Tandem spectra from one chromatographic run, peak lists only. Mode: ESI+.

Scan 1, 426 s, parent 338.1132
105.0359/48
131.0032/33
137.0536/15
149.0145/19
153.1291/17
165.0711/32
174.0754/98
247.0878/23
255.0932/34
273.1055/93
277.1014/17
285.1801/27
303.1896/100
338.1157/71

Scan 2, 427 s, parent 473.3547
112.0305/12
121.0368/3
131.0029/3
174.0764/9
217.1311/9
223.0520/8
273.1063/3
303.1889/6
322.2334/7
353.2081/4
359.2149/3
371.2161/5
471.2971/3
473.3529/100

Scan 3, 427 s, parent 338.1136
105.0336/20
131.0056/26
149.0165/26
174.0768/30
251.0825/21
255.1020/17
273.1078/27
303.1881/86
321.1901/25
338.1138/100

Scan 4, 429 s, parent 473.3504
89.0620/4
112.0286/2
131.0023/2
133.0886/4
177.1156/2
207.0586/1
223.0545/2
251.0863/1
303.1886/2
322.2343/2
427.3304/2
428.3299/2
471.3003/5
473.3533/100

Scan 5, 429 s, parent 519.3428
85.1031/3
89.0617/4
104.1108/2
133.0877/5
144.0798/2
177.1144/4
184.0777/13
335.1941/2
371.2189/2
516.3331/14
516.8378/10
517.3804/77
519.3429/100

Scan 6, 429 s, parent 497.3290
89.0619/7
133.0882/8
166.0925/2
177.1157/6
241.2205/6
251.0850/3
277.1021/2
289.1656/2
303.1858/3
371.2172/3
494.3222/19
494.8224/11
495.3214/8
497.3297/100

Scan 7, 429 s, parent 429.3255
89.0628/2
133.0877/3
207.0579/2
233.0730/1
251.0840/3
303.1884/2
324.3322/4
335.1929/2
339.2273/2
340.2308/1
357.2350/2
369.1787/3
427.2744/2
429.3262/100

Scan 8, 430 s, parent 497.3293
71.0889/2
89.0627/5
133.0876/8
144.0809/2
177.1155/4
241.2204/5
277.1010/2
335.1955/2
353.2082/2
371.2162/4
494.3206/21
494.8210/12
495.3223/10
497.3302/100

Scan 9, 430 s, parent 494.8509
85.1045/27
89.0616/100
133.0881/68
144.0793/27
177.1147/65
241.2177/42
251.0872/14
303.1907/30
353.2063/23
371.2162/39
419.2328/22
492.3408/14
493.2479/33
493.3136/22

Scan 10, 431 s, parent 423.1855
105.0354/3
133.0869/4
163.0805/3
180.9926/5
301.1458/35
302.1476/6
335.1965/3
339.2272/7
353.2046/9
371.2202/15
372.2218/5
420.2879/31
421.2892/9
423.1856/100

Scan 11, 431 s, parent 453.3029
85.1044/4
89.0627/13
133.0882/9
177.1115/3
196.0862/3
207.0587/4
233.0698/4
241.2197/4
251.0830/5
450.2934/53
450.7960/30
451.2923/12
451.7899/4
453.3015/100

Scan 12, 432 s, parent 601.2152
89.0621/2
133.0885/2
149.0621/1
163.0784/1
233.0820/20
234.0860/2
261.1137/2
283.2666/1
313.1592/1
381.1010/22
382.1043/4
479.1756/11
480.1778/3
601.2155/100

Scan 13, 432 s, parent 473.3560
112.0305/35
131.0037/19
149.0150/28
167.0253/16
217.1317/62
223.0530/49
226.1369/17
285.1783/17
303.1893/74
322.2326/100
322.7337/39
359.2166/46
377.2279/33
473.3519/20

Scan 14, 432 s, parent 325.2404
95.0885/9
131.0041/38
149.0154/59
167.0258/25
223.0529/34
285.1791/25
286.1803/14
303.1885/100
304.1918/50
305.1943/11
307.1807/14
321.1994/18
322.2060/11
325.2405/27

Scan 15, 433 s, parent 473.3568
89.0618/20
112.0309/34
131.0039/27
133.0877/17
149.0155/31
217.1305/71
223.0520/49
285.1783/19
303.1892/76
322.2321/91
322.7331/36
359.2166/45
377.2301/33
473.3532/100

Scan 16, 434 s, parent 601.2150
89.0614/1
105.0349/1
133.0879/2
163.0796/1
177.1145/1
233.0818/21
234.0856/3
261.1141/1
381.1014/26
382.1041/4
383.1097/1
479.1760/14
480.1795/4
601.2156/100

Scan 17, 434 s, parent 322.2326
98.9782/7
112.0298/7
112.9946/5
131.0038/41
149.0156/47
167.0252/24
185.0362/4
217.1324/4
223.0521/15
267.1672/10
285.1771/30
303.1897/100
304.1935/14
305.1924/5

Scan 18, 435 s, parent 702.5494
85.1043/11
89.0621/52
113.1349/10
133.0886/100
177.1150/53
196.1159/19
221.1425/13
347.2408/12
353.1776/10
372.2488/45
372.7513/21
685.5231/27
686.5292/10
702.5499/46

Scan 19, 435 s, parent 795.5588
133.0883/1
333.1575/1
793.5443/1
795.5596/100

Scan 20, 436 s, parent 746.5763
85.1034/11
89.0620/41
113.1347/12
117.0933/9
127.1507/9
133.0884/100
134.0922/10
177.1159/59
221.1422/16
271.2693/8
315.2957/12
729.5499/27
730.5534/15
746.5767/72

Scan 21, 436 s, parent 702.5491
85.1041/11
89.0620/45
113.1358/8
117.0931/6
127.1508/7
133.0881/100
177.1153/57
221.1414/13
271.2685/10
315.2961/10
503.3150/7
685.5226/27
686.5284/8
702.5490/43

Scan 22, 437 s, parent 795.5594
133.0886/1
792.6122/1
795.5593/100

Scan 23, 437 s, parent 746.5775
85.1038/11
89.0621/44
113.1351/10
117.0930/9
127.1509/8
133.0883/100
177.1152/59
183.2143/8
221.1413/13
265.1705/8
315.2939/9
729.5493/24
730.5543/14
746.5775/61

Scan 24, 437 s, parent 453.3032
89.0620/14
133.0881/11
205.0536/5
223.0641/7
251.0835/8
274.1822/6
277.1024/7
296.1937/5
428.2827/7
428.7769/5
450.2917/64
450.7929/35
451.2960/15
453.3015/100

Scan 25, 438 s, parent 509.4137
71.0882/11
85.1039/27
89.0624/87
113.1352/9
133.0890/100
177.1164/36
221.1440/10
283.1837/9
289.1709/11
327.2068/12
333.1957/20
334.1001/9
419.2304/10
507.3382/25

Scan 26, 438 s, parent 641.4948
85.1038/15
89.0624/45
99.1195/6
113.1347/8
117.0942/6
127.1501/7
133.0884/100
134.0907/6
177.1149/44
183.2149/5
221.1424/6
315.2943/5
340.2256/5
459.2875/7

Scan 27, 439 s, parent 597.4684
71.0888/9
85.1031/13
87.0461/7
89.0615/66
113.1347/6
117.0930/5
133.0882/100
134.0924/9
177.1148/38
183.2154/5
415.2602/10
583.4459/4
595.3898/6
597.4665/6

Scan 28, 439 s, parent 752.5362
751.5324/100
752.5359/39

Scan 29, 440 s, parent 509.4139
71.0890/10
85.1041/18
87.0476/10
89.0623/94
113.1351/7
117.0925/9
133.0882/100
134.0930/9
177.1156/35
283.1800/10
327.2071/13
333.1917/10
419.2317/7
507.3363/17

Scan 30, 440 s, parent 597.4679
71.0887/7
85.1040/21
87.0446/6
89.0624/78
111.1192/7
125.1353/6
133.0885/100
134.0921/8
177.1157/56
178.1187/6
183.2138/12
221.1425/8
415.2664/7
595.3777/6

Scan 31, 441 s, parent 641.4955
71.0882/10
83.0883/6
85.1040/14
87.0465/6
89.0621/55
113.1338/6
117.0934/6
127.1519/6
133.0885/100
177.1158/40
183.2157/10
221.1429/9
638.3932/5
638.4383/5

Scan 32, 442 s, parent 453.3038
89.0620/21
133.0883/18
177.1159/7
181.0399/5
207.0586/7
251.0832/7
277.1006/8
428.2777/9
428.7831/6
450.2931/77
450.7951/54
451.2958/12
451.7972/5
453.3014/100

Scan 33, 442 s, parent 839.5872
89.0618/1
133.0892/1
177.1156/1
836.6353/1
839.5869/100

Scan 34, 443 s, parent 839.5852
89.0613/1
133.0874/1
177.1148/1
836.6367/1
839.5854/100

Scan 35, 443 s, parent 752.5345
751.5317/100
752.5352/39

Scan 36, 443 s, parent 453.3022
89.0620/14
102.0686/5
133.0890/15
207.0579/10
251.0847/8
275.1146/7
277.1005/5
289.1668/5
296.2001/5
428.2805/6
450.2943/60
450.7950/43
451.2956/15
453.3009/100

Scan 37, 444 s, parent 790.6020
85.1036/7
89.0621/41
117.0936/6
127.1510/7
133.0883/100
177.1153/61
183.2139/16
221.1423/14
227.2407/7
271.2675/14
315.2949/8
773.5762/22
774.5790/12
790.6036/67

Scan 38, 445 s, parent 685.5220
85.1049/11
89.0625/48
113.1340/8
117.0930/11
127.1507/8
133.0883/100
177.1153/49
183.2141/16
221.1436/9
237.2239/15
311.2648/12
327.1664/23
355.1904/17
383.1947/16

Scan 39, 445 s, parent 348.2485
89.0625/6
95.0889/7
112.0319/11
121.0367/6
131.0034/22
149.0151/29
167.0269/15
223.0531/20
230.1404/6
293.1841/22
311.1946/100
312.1977/13
329.2055/67
330.2053/12

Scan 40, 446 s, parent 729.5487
89.0620/53
117.0924/8
133.0884/100
177.1151/39
178.1189/7
183.2137/19
221.1426/16
271.2667/10
311.1942/20
315.2961/7
329.2055/13
367.2234/18
399.0817/11
403.2050/9

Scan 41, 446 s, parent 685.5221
85.1031/11
89.0622/66
113.1343/10
117.0938/7
127.1505/8
133.0883/100
134.0897/7
175.0982/7
177.1147/52
183.2144/16
221.1426/9
327.1678/9
355.1915/12
682.4505/8

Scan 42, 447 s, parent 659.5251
85.1034/11
89.0619/45
117.0933/9
127.1508/9
133.0884/100
177.1152/55
183.2137/18
221.1420/11
271.2681/10
315.2949/8
459.2856/12
641.4938/28
642.4991/9
659.5261/11

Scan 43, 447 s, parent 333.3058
89.0627/11
91.0577/26
105.0367/25
106.0400/6
133.0876/7
149.0112/7
149.0622/100
150.0651/7
151.0967/7
207.0619/6
240.2737/20
311.1935/24
312.1974/6
329.2066/15

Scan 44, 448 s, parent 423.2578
134.9866/11
152.9975/44
162.9818/33
180.9928/100
181.9961/4
199.0036/15
237.0560/4

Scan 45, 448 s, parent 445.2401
179.0713/8
259.0384/7
315.1021/8
333.1134/6
343.1714/2
389.1764/12
390.1797/2
443.3421/100
445.2404/26

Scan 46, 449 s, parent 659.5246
85.1034/12
89.0622/51
117.0936/9
133.0885/100
134.0917/9
177.1146/50
183.2144/23
221.1410/12
271.2672/9
315.2945/9
450.2895/10
459.2873/14
641.4987/21
659.5227/11

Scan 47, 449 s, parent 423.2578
134.9866/12
152.9973/48
162.9818/36
180.9925/100
181.9960/4
199.0035/16
237.0562/4

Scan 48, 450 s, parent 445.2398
179.0704/3
259.0383/3
315.1019/4
333.1131/2
389.1762/5
443.3418/100
445.2402/10

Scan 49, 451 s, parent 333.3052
71.0880/6
85.1021/5
89.0614/22
105.0360/30
133.0878/6
149.0625/100
150.0635/10
151.1009/15
240.2752/6

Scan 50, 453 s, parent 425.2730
106.9908/4
134.0921/6
134.9865/9
149.0158/3
152.9973/63
162.9819/37
163.9845/3
180.9923/100
181.9973/6
199.0034/19
237.0558/4
252.1699/6
337.2097/3
425.2735/85

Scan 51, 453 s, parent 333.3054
71.0865/5
81.0720/10
83.0877/4
85.1012/4
89.0613/19
91.0548/5
95.0882/6
105.0367/19
109.1037/6
133.0856/6
149.0618/100
150.0654/13
151.0981/5

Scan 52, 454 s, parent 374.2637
89.0614/9
95.0877/10
112.0313/12
131.0038/34
149.0152/43
167.0259/32
197.1227/7
206.1276/8
223.0510/7
263.2411/10
319.1978/19
337.2099/100
338.2125/13
355.2203/14

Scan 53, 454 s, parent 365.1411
98.9779/11
105.0348/9
126.0472/6
131.0080/6
158.9962/6
177.0090/8
207.0579/6
233.0697/7
251.0788/6
252.0887/6
362.7349/6
365.1414/100

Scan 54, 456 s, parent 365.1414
89.0613/6
116.9885/5
149.0130/9
159.0007/9
164.9862/8
177.0102/6
179.0065/6
197.0190/5
209.1230/6
215.0296/8
243.1029/9
267.0568/5
343.1971/10
365.1413/100

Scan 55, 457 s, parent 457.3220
189.1673/3
207.1778/7
208.1791/2
215.1475/2
229.1620/8
233.1548/5
247.1720/4
248.1783/1
335.1707/4
399.3137/5
437.3448/5
438.3510/2
455.3565/7
457.3222/100

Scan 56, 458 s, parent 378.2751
81.0730/13
85.1023/13
89.0618/53
105.0719/18
107.0886/19
119.0874/13
121.1025/13
133.0887/27
145.1032/29
147.1197/13
159.1193/21
335.1723/14
341.2067/14
378.2738/100

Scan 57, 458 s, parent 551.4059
131.0037/14
149.0148/21
167.0258/13
197.1227/34
206.1276/32
243.1470/19
263.2399/10
319.1989/14
337.2100/68
338.2130/14
355.2191/11
374.2639/100
374.7651/59
375.2679/14

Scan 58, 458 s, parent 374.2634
81.0721/9
95.0880/13
109.1026/8
131.0039/25
147.1183/5
149.0142/35
167.0252/17
197.1227/9
206.1287/9
263.2383/8
319.1993/19
337.2101/100
338.2124/23
355.2220/17

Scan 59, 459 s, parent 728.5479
197.1227/7
206.1276/7
243.1471/6
263.2406/2
337.2092/9
337.2784/2
374.2636/100
374.7656/51
375.2671/13
375.7664/3
377.2717/82
378.2749/13
393.2357/3

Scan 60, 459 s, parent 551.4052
131.0033/14
149.0148/16
167.0249/10
197.1230/27
206.1279/29
243.1461/12
263.2395/10
319.2003/10
337.2092/58
338.2132/10
355.2217/10
374.2633/100
374.7645/45
375.2664/10

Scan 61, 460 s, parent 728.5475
197.1223/7
206.1272/7
243.1472/6
263.2412/2
337.2098/10
337.2778/2
374.2637/100
374.7653/49
375.2673/13
375.7686/2
376.2619/3
377.2718/90
378.2749/14
393.2370/3

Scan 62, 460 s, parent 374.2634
81.0721/5
95.0879/11
109.1034/4
123.1196/6
131.0038/29
149.0145/34
167.0255/16
197.1240/5
263.2399/7
319.1992/24
320.1990/4
337.2089/100
338.2122/20
355.2201/17

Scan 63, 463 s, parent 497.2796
89.0610/1
133.0884/3
140.0710/1
177.1134/3
293.1434/3
303.1835/3
367.1398/3
367.2113/2
395.2105/4
423.2064/3
441.2154/15
442.2180/4
495.3413/2
497.2788/100

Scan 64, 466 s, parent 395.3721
81.0721/20
105.0721/25
107.0869/21
109.1035/22
123.1178/22
131.0874/37
133.1028/43
145.1034/92
147.1194/53
157.1035/24
159.1195/100
173.1355/27
199.1505/21
395.3721/82

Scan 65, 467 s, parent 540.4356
84.0828/2
102.0927/10
123.1189/20
133.0873/4
177.1150/3
283.2663/27
284.2715/4
300.2952/3
327.2081/3
340.3260/100
341.3294/23
342.3322/3
366.3410/6
540.4339/28

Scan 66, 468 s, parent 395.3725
95.0880/37
105.0722/26
107.0872/25
109.1030/27
123.1187/25
131.0867/28
133.1028/64
145.1032/100
147.1185/58
159.1197/77
161.1345/26
173.1353/26
199.1509/28
395.3735/69

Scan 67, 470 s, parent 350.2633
93.0219/18
99.0219/7
112.0303/66
121.0347/14
131.0039/49
149.0146/60
167.0253/27
223.0519/67
231.1465/5
295.1981/13
313.2100/49
314.2133/9
331.2192/100
332.2241/19

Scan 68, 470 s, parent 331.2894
67.0557/4
81.0731/13
83.0878/7
85.1037/29
95.0872/27
97.1018/5
105.0354/28
109.1021/23
123.1210/5
149.0617/100
150.0647/13
239.2410/12
257.2484/8
313.2779/27

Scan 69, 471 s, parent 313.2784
83.0874/2
85.1026/2
95.0885/3
105.0355/38
109.1029/2
149.0621/100
150.0654/7
257.2498/2
313.2783/10

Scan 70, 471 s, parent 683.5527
112.0303/8
121.0354/2
223.0527/4
231.1462/24
350.2636/46
350.7646/19
351.2658/5
353.2710/100
354.2741/20
355.2777/3
387.2471/3

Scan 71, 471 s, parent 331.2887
71.0889/8
83.0880/6
85.1042/7
95.0865/12
97.1027/5
105.0343/19
109.1031/10
123.1185/4
149.0618/100
150.0665/6
151.1479/5
239.2385/4
257.2510/11
313.2795/12

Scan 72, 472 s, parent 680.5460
112.0300/11
223.0529/5
231.1461/38
337.1091/19
338.1122/4
350.2632/76
350.7646/35
351.2658/10
353.2712/100
354.2756/15
365.1410/41
366.1451/8
387.2466/5
677.4906/6

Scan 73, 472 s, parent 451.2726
269.2336/2
395.2098/11
451.2723/100

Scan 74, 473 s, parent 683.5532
133.0871/5
231.1449/10
337.1070/46
338.1117/37
350.2601/16
353.2708/100
354.2752/24
355.2784/5
365.1395/56
366.1430/70
367.1460/12
680.4334/6
680.4948/6
681.4642/28

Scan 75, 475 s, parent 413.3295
313.2093/4
331.2191/15
332.2213/3
413.3292/100

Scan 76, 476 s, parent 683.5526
231.1461/4
350.2626/21
350.7645/9
351.2662/2
353.2708/100
354.2740/21
355.2770/2

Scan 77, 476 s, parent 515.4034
112.0300/18
149.0142/15
223.0514/27
231.1464/56
240.1505/15
313.2085/20
331.2197/50
332.2231/10
350.2628/100
350.7641/54
351.2642/11
387.2464/36
405.2557/14
515.3991/11

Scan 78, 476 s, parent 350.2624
95.0868/13
109.1029/11
112.0301/16
131.0033/28
149.0145/41
167.0251/19
223.0520/30
239.2392/9
295.1981/7
313.2095/41
313.2781/19
314.2112/8
331.2192/100
332.2229/11

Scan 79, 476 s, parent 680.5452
231.1461/5
350.2628/34
350.7646/15
351.2659/4
353.2708/100
354.2740/14

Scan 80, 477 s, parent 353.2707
112.0292/26
131.0033/41
149.0143/36
167.0242/27
223.0511/32
224.0547/11
295.2006/21
296.2010/13
313.2070/38
314.2122/20
331.2201/87
332.2217/48
349.2339/20
353.2697/100

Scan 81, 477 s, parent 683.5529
231.1462/4
350.2630/21
350.7643/9
351.2656/3
353.2706/100
354.2738/21
355.2764/2

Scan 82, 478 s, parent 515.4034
112.0299/27
131.0026/13
149.0141/17
167.0242/10
223.0524/32
231.1455/59
240.1505/14
313.2091/20
331.2194/55
350.2626/100
350.7648/56
351.2658/11
387.2470/34
405.2599/18

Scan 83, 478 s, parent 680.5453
231.1457/5
350.2627/31
350.7643/13
351.2644/3
353.2706/100
354.2739/15

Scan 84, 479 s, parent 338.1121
69.0731/16
79.0564/22
81.0714/25
83.0875/40
93.0717/16
95.0883/42
105.0366/17
107.0896/33
109.1049/15
121.1027/24
135.1162/24
149.1360/40
338.1118/100

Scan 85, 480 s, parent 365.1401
95.0874/4
105.0369/6
112.0297/6
131.0043/5
149.0139/15
167.0241/7
223.0513/14
313.2032/4
331.2205/19
332.2219/4
339.2267/19
340.2301/9
357.2338/8
365.1408/100

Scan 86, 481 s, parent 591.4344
411.3676/100
412.3697/32
413.3764/5
429.3821/3
589.4335/11

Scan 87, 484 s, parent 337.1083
131.0038/8
143.0019/4
149.0122/3
169.0172/7
170.9980/3
174.9908/7
185.0098/4
189.0079/13
191.0021/5
199.0033/4
200.9982/3
203.0230/3
335.1663/7
337.1078/100

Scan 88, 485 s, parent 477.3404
251.0497/39
252.0523/6
307.1113/44
308.1161/7
337.2093/4
339.2305/4
357.2296/6
363.1763/41
364.1822/4
475.3038/4
475.3596/5
477.3403/100

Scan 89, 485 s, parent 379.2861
93.0705/3
112.0298/3
121.1009/2
131.0048/7
149.0131/11
167.0246/5
223.0476/3
321.2181/6
339.2262/27
340.2270/14
357.2346/12
358.2450/4
359.2388/2
379.2858/100

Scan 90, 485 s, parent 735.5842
376.2781/14
376.7800/7
377.2807/2
379.2861/100
380.2897/24
381.2923/3

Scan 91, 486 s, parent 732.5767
244.1533/3
376.2781/25
376.7799/11
377.2814/3
379.2862/100
380.2894/16

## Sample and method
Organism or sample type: Homo sapiens
Instrument: maXis
Preparation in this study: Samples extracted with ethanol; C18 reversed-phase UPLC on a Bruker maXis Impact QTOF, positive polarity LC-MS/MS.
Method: C18 RP-UPLC maXis Impact positive mode
Clinical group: healthy late preterm infant
Material: feces
Accession: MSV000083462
